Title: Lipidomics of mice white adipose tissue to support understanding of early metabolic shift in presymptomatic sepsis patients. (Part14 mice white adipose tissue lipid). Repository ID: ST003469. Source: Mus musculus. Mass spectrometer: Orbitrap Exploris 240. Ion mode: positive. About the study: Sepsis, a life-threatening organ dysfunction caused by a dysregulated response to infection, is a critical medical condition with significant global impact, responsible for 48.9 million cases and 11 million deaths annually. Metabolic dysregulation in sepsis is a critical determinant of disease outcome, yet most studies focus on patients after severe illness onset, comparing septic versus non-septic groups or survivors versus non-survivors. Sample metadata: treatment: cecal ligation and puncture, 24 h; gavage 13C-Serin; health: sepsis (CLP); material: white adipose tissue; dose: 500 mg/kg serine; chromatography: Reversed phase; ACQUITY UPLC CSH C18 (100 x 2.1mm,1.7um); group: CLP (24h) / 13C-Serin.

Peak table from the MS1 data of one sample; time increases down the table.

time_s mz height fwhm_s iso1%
426 484.472 8.0e5 8 33
427 456.441 6.7e5 9 32
427 836.544 5.6e6 9 66
428 678.542 3.6e6 10 44
428 715.510 1.8e6 8 -
428 660.520 1.4e6 9 -
428 858.599 2.9e6 8 57
428 729.590 1.7e6 9 65
428 372.311 1.1e6 7 29
428 618.509 9.3e5 7 51
429 838.552 1.2e6 10 48
429 726.567 8.4e5 5 59
430 714.507 3.6e6 8 -
430 698.537 2.9e6 6 49
430 654.566 2.5e6 9 46
430 674.536 1.6e6 8 46
431 1404.042 1.4e6 6 -
431 534.489 1.1e6 10 -
432 646.479 2.6e6 8 59
432 772.290 1.5e6 7 70
432 552.499 1.3e6 7 -
432 891.529 9.9e5 8 -
432 598.503 7.5e5 11 -
432 959.511 7.5e5 6 -
432 386.256 6.7e5 6 -
432 786.024 6.5e5 5 -
432 437.399 6.4e5 8 -
432 766.574 4.7e6 13 49
432 744.045 1.9e6 7 -
432 1143.307 6.9e5 7 136
432 668.180 6.5e5 4 -
433 742.574 3.3e6 29 -
433 610.506 1.8e6 10 35
433 1454.055 1.2e6 7 111
433 1405.048 1.0e6 6 52
433 1121.318 6.7e5 3 -
434 385.754 1.1e6 7 -
434 755.036 9.7e5 6 -
434 1109.315 8.6e5 6 155
434 1117.301 7.3e5 7 112
